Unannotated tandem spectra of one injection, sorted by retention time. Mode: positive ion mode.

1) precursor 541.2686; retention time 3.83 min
"m/z","Abundance"
"539.274","100"
"541.269","25"
"481.266","16"
"482.272","5"
"215.141","3"
"229.152","2"
"129.105","2"
"182.081","2"
"187.109","2"
"215.108","1"
"254.094","1"
"228.134","1"
"136.080","1"
"437.235","1"
"245.117","1"
"240.096","1"
"295.068","1"
"110.073","1"
"315.095","1"
"180.104","1"
"130.048","1"
"148.063","1"

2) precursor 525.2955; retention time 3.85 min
"m/z","Abundance"
"525.296","100"
"237.125","1"
"120.082","1"

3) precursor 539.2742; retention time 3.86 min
"m/z","Abundance"
"539.275","100"
"481.267","15"
"482.270","5"
"136.078","1"
"437.245","1"
"483.280","1"
"120.084","1"
"537.270","1"
"229.152","1"
"215.145","1"
"263.139","1"
"343.129","1"

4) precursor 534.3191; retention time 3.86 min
"m/z","Abundance"
"103.041","100"
"133.087","82"
"177.114","59"
"147.066","38"
"131.073","23"
"235.118","20"
"180.103","19"
"517.287","18"
"163.098","17"
"175.097","16"
"136.078","15"
"178.118","15"
"221.139","15"
"120.083","13"
"207.127","13"
"129.103","13"
"191.092","11"
"103.077","11"
"184.108","10"
"219.127","10"
"202.088","10"
"216.134","9"

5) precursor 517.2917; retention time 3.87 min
"m/z","Abundance"
"133.087","100"
"177.114","46"
"103.040","29"
"503.313","20"
"221.141","11"
"175.099","10"
"265.170","9"
"229.157","7"
"187.149","6"
"120.083","6"
"131.069","6"
"129.105","6"
"136.077","6"
"134.094","6"
"110.072","5"
"147.066","5"
"515.250","5"
"135.097","4"
"514.188","4"
"181.051","4"
"207.123","4"
"130.089","4"

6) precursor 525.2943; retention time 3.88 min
"m/z","Abundance"
"525.295","100"
"187.110","4"
"209.105","3"
"322.190","2"
"120.082","1"
"136.078","1"
"192.081","1"
"169.099","1"
"188.112","1"
"237.126","1"
"110.073","1"
"298.141","1"
"166.064","1"
"181.106","1"
"265.122","1"
"141.105","1"
"210.107","1"

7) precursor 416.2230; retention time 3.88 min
"m/z","Abundance"
"273.126","100"
"255.115","28"
"274.125","19"
"126.090","9"
"136.079","8"
"138.091","8"
"256.111","8"
"120.083","7"
"143.120","7"
"414.213","7"
"232.152","7"
"110.071","6"
"414.198","6"
"275.114","6"
"170.062","6"
"139.041","5"
"255.157","5"
"232.124","5"
"257.087","5"
"251.112","5"
"175.042","5"
"112.077","5"

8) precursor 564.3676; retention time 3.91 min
"m/z","Abundance"
"133.088","100"
"177.115","72"
"547.341","25"
"221.141","15"
"134.091","9"
"548.345","9"
"178.118","8"
"175.098","8"
"265.168","8"
"309.196","5"
"564.367","5"
"131.072","5"
"503.313","3"
"353.221","3"
"239.154","3"
"415.258","2"
"371.234","2"
"89.061","2"
"327.207","2"
"459.288","2"
"219.125","2"
"266.172","2"

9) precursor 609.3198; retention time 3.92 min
"m/z","Abundance"
"609.316","100"
"133.087","31"
"177.113","18"
"283.072","8"
"221.140","8"
"292.096","7"
"257.054","7"
"178.119","7"
"129.104","7"
"213.027","7"
"120.080","7"
"565.241","6"
"263.110","6"
"547.343","6"
"606.251","6"
"187.109","6"
"116.075","5"
"175.101","5"
"134.091","5"
"251.148","5"
"201.122","4"
"215.022","4"

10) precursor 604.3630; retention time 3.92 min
"m/z","Abundance"
"133.088","100"
"177.113","62"
"601.259","53"
"602.269","38"
"244.132","29"
"547.339","27"
"293.147","20"
"557.236","19"
"245.131","19"
"221.143","17"
"120.082","16"
"425.153","16"
"116.968","15"
"233.168","14"
"279.142","13"
"155.071","13"
"229.151","13"
"381.137","12"
"182.088","12"
"261.162","12"
"293.067","12"
"195.067","11"

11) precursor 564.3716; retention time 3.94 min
"m/z","Abundance"
"133.088","100"
"177.115","51"
"547.341","18"
"293.148","17"
"221.142","12"
"134.091","7"
"548.345","6"
"175.099","6"
"131.072","5"
"265.168","5"
"178.118","5"
"564.368","4"
"309.195","3"
"219.123","2"
"503.313","2"
"353.223","2"
"549.347","2"
"459.286","2"
"89.062","2"
"327.204","2"
"371.233","2"
"283.179","2"

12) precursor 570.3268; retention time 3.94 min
"m/z","Abundance"
"569.329","100"
"570.328","63"
"570.111","2"

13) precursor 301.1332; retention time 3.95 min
"m/z","Abundance"
"159.119","100"
"138.034","61"
"205.019","46"
"147.040","42"
"179.002","41"
"119.088","36"
"203.146","31"
"160.046","31"
"160.991","20"
"231.032","20"
"249.046","20"
"293.072","19"
"182.060","19"
"115.077","16"
"161.136","15"
"143.086","12"
"160.121","10"
"116.964","10"
"185.132","10"
"121.102","9"
"144.098","9"
"189.130","9"

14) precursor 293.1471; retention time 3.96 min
"m/z","Abundance"
"233.073","100"
"293.145","76"
"189.044","70"
"145.019","67"
"207.055","50"
"251.083","46"
"161.067","44"
"277.097","38"
"196.091","31"
"271.134","29"
"100.993","29"
"227.106","28"
"163.029","26"
"205.091","26"
"174.075","24"
"181.039","22"
"183.077","22"
"160.079","18"
"240.113","18"
"190.049","17"
"249.120","16"
"139.054","16"

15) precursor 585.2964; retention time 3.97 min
"m/z","Abundance"
"585.296","100"
"583.300","11"
"229.158","7"
"120.080","6"
"156.075","6"
"185.099","5"
"235.113","5"
"180.104","5"
"197.085","4"
"191.067","4"
"186.097","4"
"159.088","4"
"187.108","4"
"280.135","4"
"210.120","4"
"284.100","4"
"550.175","4"
"337.185","4"
"356.152","4"
"147.052","3"
"129.099","3"
"201.131","3"

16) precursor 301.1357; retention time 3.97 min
"m/z","Abundance"
"159.119","100"
"242.059","84"
"147.040","43"
"138.035","36"
"205.019","35"
"179.000","33"
"203.146","31"
"119.087","28"
"161.133","26"
"163.113","22"
"180.104","21"
"231.028","20"
"293.071","20"
"176.992","18"
"116.967","16"
"105.072","16"
"107.085","15"
"150.094","15"
"160.992","15"
"121.067","15"
"179.110","14"
"275.058","13"

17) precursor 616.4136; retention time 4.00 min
"m/z","Abundance"
"387.229","100"
"185.094","66"
"173.134","57"
"201.125","55"
"167.084","46"
"258.188","46"
"280.169","38"
"157.098","31"
"235.146","28"
"261.162","26"
"287.179","24"
"388.231","23"
"298.179","20"
"202.125","18"
"203.141","18"
"598.402","18"
"176.107","18"
"150.093","18"
"395.196","16"
"599.412","13"
"343.241","12"
"513.348","12"

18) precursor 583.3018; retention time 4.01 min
"m/z","Abundance"
"583.302","100"
"525.296","13"
"526.299","4"
"136.076","2"
"180.103","2"
"284.200","2"
"120.083","2"
"581.244","1"
"213.091","1"
"171.117","1"
"200.141","1"
"207.113","1"
"197.124","1"
"129.106","1"
"217.077","1"
"215.137","1"
"342.123","1"
"228.135","1"
"323.143","1"
"521.167","1"
"527.302","1"
"147.082","1"

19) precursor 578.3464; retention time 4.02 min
"m/z","Abundance"
"103.040","100"
"133.087","61"
"177.114","29"
"147.065","21"
"561.314","19"
"235.122","18"
"131.072","18"
"120.080","15"
"275.106","14"
"175.097","13"
"185.168","12"
"191.091","10"
"348.167","10"
"188.077","10"
"219.125","10"
"227.099","10"
"387.228","10"
"110.075","10"
"180.104","10"
"183.151","10"
"260.092","9"
"187.150","9"

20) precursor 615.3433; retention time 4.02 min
"m/z","Abundance"
"258.188","100"
"173.134","72"
"598.404","64"
"387.230","59"
"235.147","46"
"261.163","41"
"185.093","38"
"287.177","37"
"150.092","35"
"209.128","35"
"201.126","35"
"176.109","32"
"157.097","27"
"343.242","27"
"167.084","24"
"280.170","23"
"613.350","22"
"428.296","19"
"259.192","19"
"202.126","19"
"599.409","19"
"124.077","17"

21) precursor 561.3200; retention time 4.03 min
"m/z","Abundance"
"133.087","100"
"177.114","50"
"547.343","20"
"403.099","16"
"103.041","14"
"221.142","11"
"559.210","9"
"187.111","9"
"309.193","8"
"120.084","8"
"219.128","7"
"185.128","7"
"192.107","7"
"159.093","7"
"110.074","7"
"280.137","7"
"385.143","7"
"420.192","7"
"216.149","6"
"353.222","6"
"265.168","6"
"175.100","6"

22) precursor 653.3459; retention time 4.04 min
"m/z","Abundance"
"653.348","100"
"215.141","1"
"173.132","1"
"180.105","1"
"136.077","1"
"181.098","1"
"205.102","1"
"187.077","1"
"245.131","1"
"204.087","1"
"221.128","1"
"299.146","1"
"120.082","1"
"143.084","1"
"208.104","1"
"110.071","1"
"129.104","1"
"114.110","1"
"174.091","1"
"159.104","1"
"284.195","1"
"279.144","1"

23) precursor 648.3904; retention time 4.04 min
"m/z","Abundance"
"133.088","100"
"155.072","73"
"177.115","64"
"631.365","56"
"125.063","24"
"99.045","24"
"111.044","24"
"632.372","23"
"243.124","20"
"173.083","18"
"199.098","17"
"239.153","17"
"349.190","17"
"331.180","16"
"221.140","15"
"305.161","14"
"131.073","14"
"195.123","13"
"287.152","13"
"244.128","13"
"175.100","13"
"129.055","12"

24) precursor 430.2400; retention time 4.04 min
"m/z","Abundance"
"273.127","100"
"255.116","25"
"274.130","19"
"256.119","5"
"126.094","3"
"275.133","2"
"227.121","2"
"213.104","1"
"110.073","1"

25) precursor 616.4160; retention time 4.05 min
"m/z","Abundance"
"613.352","100"
"614.356","71"

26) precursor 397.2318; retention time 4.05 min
"m/z","Abundance"
"173.131","100"
"129.105","52"
"120.082","37"
"226.122","27"
"209.096","25"
"244.131","20"
"391.204","18"
"233.169","16"
"201.127","14"
"304.169","12"
"184.111","12"
"374.189","10"
"186.131","10"
"258.165","10"
"231.151","9"
"174.136","9"
"295.174","9"
"128.109","8"
"130.107","8"
"144.081","8"
"261.156","8"
"203.139","7"

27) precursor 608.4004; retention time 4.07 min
"m/z","Abundance"
"133.089","100"
"177.115","52"
"591.370","16"
"221.142","12"
"315.162","8"
"134.092","7"
"175.099","7"
"592.372","6"
"608.397","6"
"265.168","6"
"178.118","5"
"131.072","5"
"315.664","3"
"309.196","3"
"547.343","3"
"353.222","3"
"89.062","2"
"283.179","2"
"117.094","2"
"219.126","2"
"397.247","2"
"371.235","2"

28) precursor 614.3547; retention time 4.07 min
"m/z","Abundance"
"613.358","100"
"614.357","67"
"614.170","2"

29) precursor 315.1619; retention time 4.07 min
"m/z","Abundance"
"315.162","100"
"233.073","61"
"189.046","53"
"207.057","53"
"293.148","48"
"277.100","47"
"251.084","41"
"145.020","40"
"161.068","28"
"163.031","27"
"196.090","25"
"183.080","20"
"271.134","19"
"174.076","16"
"218.102","15"
"249.120","14"
"205.095","13"
"234.077","13"
"227.107","11"
"100.993","10"
"181.040","10"
"259.089","10"

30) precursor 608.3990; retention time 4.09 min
"m/z","Abundance"
"133.088","100"
"177.115","55"
"591.368","19"
"221.141","13"
"134.090","10"
"131.072","8"
"175.099","7"
"592.372","7"
"265.169","6"
"178.118","5"
"608.392","5"
"309.194","4"
"547.342","3"
"353.220","3"
"117.093","2"
"219.126","2"
"89.061","2"
"503.315","2"
"327.207","2"
"223.153","2"
"135.095","2"
"315.162","1"

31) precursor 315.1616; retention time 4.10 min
"m/z","Abundance"
"315.161","100"
"233.073","80"
"189.047","75"
"293.149","57"
"277.100","55"
"251.084","48"
"161.065","45"
"207.054","40"
"271.131","40"
"145.019","38"
"139.050","30"
"163.030","28"
"255.068","24"
"196.087","24"
"162.068","23"
"205.095","23"
"249.129","21"
"183.079","21"
"174.075","21"
"218.095","20"
"303.114","19"
"227.108","18"

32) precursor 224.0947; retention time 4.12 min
"m/z","Abundance"
"136.041","100"
"108.046","75"
"206.083","44"
"126.060","24"
"178.090","18"
"180.019","13"
"122.099","13"
"207.089","12"
"130.087","12"
"180.102","12"
"199.093","10"
"180.074","10"
"147.117","9"
"105.066","9"
"138.090","9"
"150.057","9"
"109.048","9"
"137.046","8"
"148.047","8"
"149.053","8"
"134.062","7"
"171.134","7"

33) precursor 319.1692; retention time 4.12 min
"m/z","Abundance"
"246.139","100"
"257.167","57"
"247.146","55"
"301.159","38"
"283.151","38"
"231.116","32"
"227.120","30"
"120.082","21"
"241.137","19"
"273.165","18"
"255.157","18"
"245.130","18"
"164.071","16"
"123.043","16"
"217.098","14"
"319.166","14"
"136.042","14"
"286.138","14"
"136.075","13"
"302.159","13"
"162.094","12"
"240.142","12"

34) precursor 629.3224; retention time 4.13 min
"m/z","Abundance"
"627.331","100"
"629.328","17"
"245.116","8"
"569.322","8"
"270.185","7"
"171.115","4"
"570.334","3"
"201.122","2"
"571.343","1"
"247.111","1"
"143.119","1"
"120.081","1"
"151.045","1"
"385.226","1"
"271.188","1"
"331.163","1"
"334.128","1"
"215.142","1"

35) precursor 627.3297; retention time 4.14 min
"m/z","Abundance"
"627.330","100"
"569.323","8"
"270.183","3"
"245.116","2"
"570.328","2"
"171.114","2"
"143.118","2"
"136.077","2"
"201.124","1"
"229.160","1"
"180.104","1"
"215.137","1"
"413.247","1"
"130.088","1"
"348.117","1"
"120.082","1"
"166.090","1"
"163.041","1"
"334.137","1"
"191.069","1"
"625.268","1"
"420.199","1"

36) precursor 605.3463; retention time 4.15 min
"m/z","Abundance"
"133.088","100"
"177.114","51"
"591.366","30"
"103.040","24"
"175.096","17"
"221.139","14"
"309.194","11"
"219.119","11"
"245.126","9"
"201.123","9"
"134.093","9"
"171.115","9"
"265.169","9"
"147.066","9"
"183.152","8"
"602.258","8"
"588.218","8"
"156.076","8"
"229.155","8"
"120.084","7"
"180.105","7"
"166.090","7"

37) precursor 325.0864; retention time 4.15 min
"m/z","Abundance"
"279.079","100"
"222.080","14"
"280.083","12"
"251.085","11"
"223.091","10"
"196.077","10"
"164.110","9"
"250.074","8"
"297.091","8"
"180.103","8"
"252.077","8"
"192.072","8"
"224.074","7"
"227.145","7"
"249.041","7"
"225.098","7"
"122.061","7"
"248.069","6"
"137.060","6"
"138.037","6"
"205.015","6"
"159.094","6"

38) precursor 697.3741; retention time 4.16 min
"m/z","Abundance"
"697.373","100"
"177.112","1"
"133.088","1"
"244.134","1"
"155.072","1"
"120.083","1"
"227.118","1"
"180.105","1"
"136.076","1"
"307.160","1"
"129.109","1"
"229.151","1"
"390.157","1"
"185.167","1"
"421.192","1"
"201.127","1"
"383.164","1"
"329.156","1"
"678.409","1"
"110.073","1"
"149.062","1"
"166.058","1"

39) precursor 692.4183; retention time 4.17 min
"m/z","Abundance"
"133.088","100"
"177.113","58"
"155.071","41"
"675.389","39"
"125.062","22"
"99.046","19"
"111.045","18"
"349.192","18"
"173.082","18"
"305.166","17"
"692.415","17"
"199.101","17"
"676.401","16"
"217.110","14"
"137.061","14"
"261.133","13"
"283.176","12"
"243.124","11"
"221.143","11"
"287.150","11"
"175.100","11"
"262.134","10"

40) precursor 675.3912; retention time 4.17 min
"m/z","Abundance"
"673.352","100"
"133.087","9"
"137.061","5"
"155.075","5"
"407.266","5"
"182.081","4"
"243.129","4"
"323.099","3"
"287.153","3"
"177.113","3"
"226.118","3"
"658.278","3"
"166.089","3"
"263.118","3"
"261.125","3"
"111.047","3"
"136.077","3"
"173.133","3"
"641.247","3"
"175.080","3"
"221.141","3"
"244.134","3"

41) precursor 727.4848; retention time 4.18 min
"m/z","Abundance"
"284.206","100"
"709.472","96"
"261.165","60"
"199.150","59"
"235.147","55"
"287.178","50"
"209.130","50"
"313.192","48"
"710.480","44"
"372.232","43"
"285.209","36"
"624.420","33"
"454.310","32"
"133.087","32"
"150.092","26"
"202.125","26"
"320.205","24"
"727.484","24"
"346.221","24"
"398.250","23"
"124.079","22"
"689.315","22"

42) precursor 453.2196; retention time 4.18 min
"m/z","Abundance"
"150.057","100"
"281.132","44"
"159.094","37"
"287.142","33"
"130.069","25"
"263.120","25"
"152.072","24"
"436.122","18"
"419.116","15"
"120.083","14"
"144.081","14"
"249.103","13"
"180.105","13"
"336.138","12"
"290.133","12"
"122.063","11"
"319.112","11"
"435.132","11"
"185.071","11"
"418.109","11"
"275.116","11"
"282.134","10"

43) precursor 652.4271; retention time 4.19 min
"m/z","Abundance"
"133.089","100"
"177.115","56"
"635.398","19"
"221.142","13"
"175.098","8"
"134.092","7"
"652.422","7"
"131.072","6"
"265.168","6"
"636.399","5"
"178.118","5"
"309.196","4"
"353.225","3"
"337.176","3"
"219.126","3"
"397.249","2"
"222.145","2"
"89.062","2"
"591.366","2"
"117.093","2"
"637.400","2"
"327.208","1"

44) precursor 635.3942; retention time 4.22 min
"m/z","Abundance"
"133.087","100"
"177.115","47"
"309.186","20"
"182.082","12"
"103.041","10"
"134.091","10"
"221.140","10"
"175.096","9"
"164.073","8"
"315.141","8"
"180.099","7"
"131.074","7"
"291.172","7"
"173.131","6"
"283.142","6"
"635.385","6"
"452.225","5"
"178.122","5"
"285.096","5"
"89.063","4"
"183.089","4"
"265.165","4"

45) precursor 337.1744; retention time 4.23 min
"m/z","Abundance"
"233.071","100"
"337.175","95"
"189.043","86"
"174.072","81"
"145.017","77"
"164.073","77"
"277.098","74"
"160.076","71"
"207.054","49"
"271.138","48"
"180.103","47"
"218.098","45"
"251.082","45"
"205.091","44"
"315.160","41"
"166.088","39"
"258.171","38"
"322.122","37"
"220.144","36"
"177.112","34"
"136.077","34"
"120.080","32"

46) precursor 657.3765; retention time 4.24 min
"m/z","Abundance"
"657.376","100"
"182.082","1"
"177.111","1"
"358.205","1"
"180.106","1"
"133.087","1"
"229.117","1"
"229.155","1"
"167.087","1"
"134.096","1"
"333.150","1"
"344.180","1"
"217.115","1"
"654.429","1"
"159.101","1"
"408.223","1"

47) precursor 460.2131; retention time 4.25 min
"m/z","Abundance"
"317.117","100"
"299.106","93"
"318.116","24"
"300.108","22"
"281.096","13"
"460.210","11"
"395.276","10"
"126.093","9"
"187.145","8"
"319.123","7"
"201.125","7"
"257.092","7"
"156.076","6"
"181.100","6"
"182.081","5"
"167.085","5"
"285.114","5"
"238.097","5"
"130.082","4"
"180.104","4"
"199.181","4"
"233.165","4"

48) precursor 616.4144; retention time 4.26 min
"m/z","Abundance"
"613.351","100"
"173.134","74"
"258.188","72"
"614.350","69"
"182.083","59"
"176.108","54"
"261.163","54"
"598.397","51"
"209.131","50"
"235.146","36"
"164.072","33"
"155.076","32"
"599.404","30"
"150.092","27"
"126.095","26"
"245.126","24"
"159.092","22"
"124.076","21"
"202.125","21"
"287.182","21"
"262.165","20"
"166.089","18"

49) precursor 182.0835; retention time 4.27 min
"m/z","Abundance"
"136.078","100"
"91.057","12"
"122.062","12"
"94.068","9"
"108.089","7"
"97.966","7"
"115.979","7"
"139.921","7"
"168.998","7"
"138.058","7"
"123.067","6"
"137.076","6"
"108.050","6"
"154.022","6"
"137.100","6"
"161.972","6"
"163.087","6"
"113.980","6"
"135.104","6"
"92.051","6"
"164.072","6"
"166.073","6"

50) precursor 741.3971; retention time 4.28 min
"m/z","Abundance"
"741.399","100"
"182.083","1"
"133.087","1"
"120.084","1"
"164.074","1"
"136.076","1"
"156.078","1"
"337.178","1"
"229.159","1"
"381.136","1"
"739.366","1"
"134.092","1"
"177.111","1"
"211.142","1"
"327.170","1"
"111.044","1"
"231.113","1"
"727.484","1"
"442.136","1"
"348.172","1"
"339.171","1"
"313.194","1"

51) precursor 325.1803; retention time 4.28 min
"m/z","Abundance"
"164.072","100"
"136.078","63"
"182.083","15"
"165.076","15"
"210.095","7"
"137.081","4"
"197.096","3"
"122.061","3"
"211.153","3"
"207.097","3"
"136.112","3"
"252.112","3"
"151.076","3"
"162.093","2"
"231.104","2"
"279.085","2"
"110.069","2"
"136.108","2"
"183.086","2"
"182.120","2"
"205.129","2"
"179.126","2"

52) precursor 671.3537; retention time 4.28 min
"m/z","Abundance"
"671.355","100"
"116.073","11"
"613.355","9"
"180.105","9"
"321.185","9"
"155.072","8"
"628.259","8"
"215.139","7"
"182.082","7"
"303.138","7"
"164.074","7"
"183.091","7"
"359.173","6"
"337.184","6"
"222.112","6"
"231.090","6"
"312.165","6"
"177.070","6"
"295.137","6"
"323.107","6"
"424.141","6"
"223.072","6"

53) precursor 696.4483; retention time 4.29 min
"m/z","Abundance"
"133.088","100"
"177.114","57"
"679.422","17"
"221.141","16"
"696.446","14"
"175.099","10"
"134.091","8"
"680.423","8"
"265.167","7"
"178.118","7"
"131.072","6"
"309.195","6"
"353.220","4"
"219.126","4"
"397.247","3"
"681.427","2"
"459.287","2"
"591.364","2"
"222.143","2"
"117.093","2"
"441.272","2"
"223.152","2"

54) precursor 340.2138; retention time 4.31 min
"m/z","Abundance"
"133.087","100"
"177.114","47"
"102.069","43"
"164.073","29"
"124.082","25"
"146.096","16"
"136.077","16"
"228.099","14"
"134.088","13"
"182.088","13"
"165.078","13"
"120.079","13"
"181.112","11"
"102.088","11"
"116.071","11"
"160.076","10"
"159.086","10"
"270.129","10"
"155.099","9"
"168.108","9"
"166.053","9"
"224.096","9"

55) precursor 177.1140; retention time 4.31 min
"m/z","Abundance"
"130.065","100"
"131.065","16"
"103.055","16"
"157.021","15"
"107.091","11"
"130.087","9"
"139.039","9"
"130.134","9"
"139.013","9"
"118.063","8"
"117.059","7"
"161.014","7"
"128.059","7"
"140.065","7"
"148.059","7"
"147.016","6"
"149.023","6"
"147.112","6"
"108.083","5"
"100.895","5"
"119.080","5"
"120.078","5"

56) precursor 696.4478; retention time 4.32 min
"m/z","Abundance"
"133.088","100"
"177.114","56"
"679.422","18"
"221.140","14"
"175.098","12"
"696.445","10"
"134.089","7"
"309.194","7"
"265.167","7"
"680.426","6"
"131.071","6"
"353.220","5"
"178.118","4"
"219.126","3"
"397.251","3"
"681.425","2"
"117.093","2"
"371.236","2"
"159.099","2"
"635.393","2"
"89.062","2"
"267.184","2"

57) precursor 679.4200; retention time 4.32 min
"m/z","Abundance"
"343.169","100"
"133.088","96"
"177.113","51"
"344.171","27"
"511.235","12"
"510.231","11"
"221.140","10"
"180.103","10"
"131.072","10"
"134.092","10"
"178.118","9"
"265.171","9"
"345.179","7"
"175.098","7"
"679.420","6"
"120.081","6"
"677.332","5"
"136.076","5"
"155.083","5"
"361.186","4"
"159.101","4"
"550.248","4"

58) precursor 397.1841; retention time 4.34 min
"m/z","Abundance"
"190.090","100"
"351.178","93"
"352.179","33"
"118.068","25"
"164.073","23"
"191.092","13"
"397.182","10"
"144.083","10"
"146.098","8"
"117.072","8"
"131.074","7"
"130.067","5"
"162.093","5"
"353.181","4"
"235.110","3"
"91.056","3"
"119.070","2"
"165.075","2"
"132.081","2"
"247.110","2"
"351.790","2"
"172.077","1"

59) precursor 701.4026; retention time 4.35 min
"m/z","Abundance"
"701.403","100"
"397.177","3"
"351.178","2"
"133.088","2"
"129.102","1"
"180.104","1"
"398.183","1"
"177.113","1"
"229.158","1"
"190.085","1"
"187.104","1"
"243.140","1"
"120.083","1"
"136.077","1"
"295.168","1"
"473.257","1"
"276.134","1"
"699.304","1"
"219.113","1"
"143.114","1"
"259.096","1"
"229.097","1"

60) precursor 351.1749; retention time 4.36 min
"m/z","Abundance"
"196.098","100"
"136.077","33"
"190.088","31"
"180.104","29"
"197.101","26"
"118.068","25"
"151.039","19"
"221.129","19"
"130.067","17"
"175.056","17"
"186.087","16"
"175.078","16"
"334.212","15"
"151.081","15"
"297.132","15"
"335.213","15"
"159.098","15"
"131.070","14"
"144.086","14"
"194.119","14"
"175.129","14"
"123.045","14"

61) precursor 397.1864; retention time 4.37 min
"m/z","Abundance"
"190.090","100"
"351.178","95"
"352.178","32"
"118.068","29"
"164.073","27"
"191.092","15"
"144.083","12"
"117.072","11"
"397.182","10"
"131.074","9"
"146.098","9"
"130.067","6"
"162.093","5"
"353.180","5"
"235.110","3"
"132.081","3"
"165.075","3"
"91.056","3"
"119.070","3"
"247.110","2"
"351.790","2"
"172.114","2"

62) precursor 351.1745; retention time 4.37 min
"m/z","Abundance"
"180.103","100"
"196.098","56"
"190.088","42"
"120.083","42"
"138.089","30"
"349.184","29"
"118.067","27"
"235.084","26"
"227.143","26"
"110.064","25"
"136.077","24"
"150.092","24"
"134.085","24"
"217.115","23"
"351.171","23"
"249.093","23"
"334.209","23"
"175.126","22"
"304.132","22"
"305.134","22"
"307.105","22"
"251.117","22"

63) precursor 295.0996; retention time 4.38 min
"m/z","Abundance"
"211.078","100"
"253.088","90"
"277.089","65"
"267.106","27"
"249.090","25"
"173.060","25"
"121.034","23"
"225.094","22"
"203.086","21"
"221.099","21"
"107.052","20"
"207.079","20"
"177.074","19"
"254.089","19"
"278.090","19"
"295.101","19"
"234.069","17"
"165.083","17"
"134.100","17"
"110.076","16"
"145.067","16"
"293.207","16"

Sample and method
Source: Homo sapiens
Acquired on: maXis
Study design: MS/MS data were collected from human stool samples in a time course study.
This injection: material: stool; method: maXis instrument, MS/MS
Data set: Human Stool Study from Human Stool
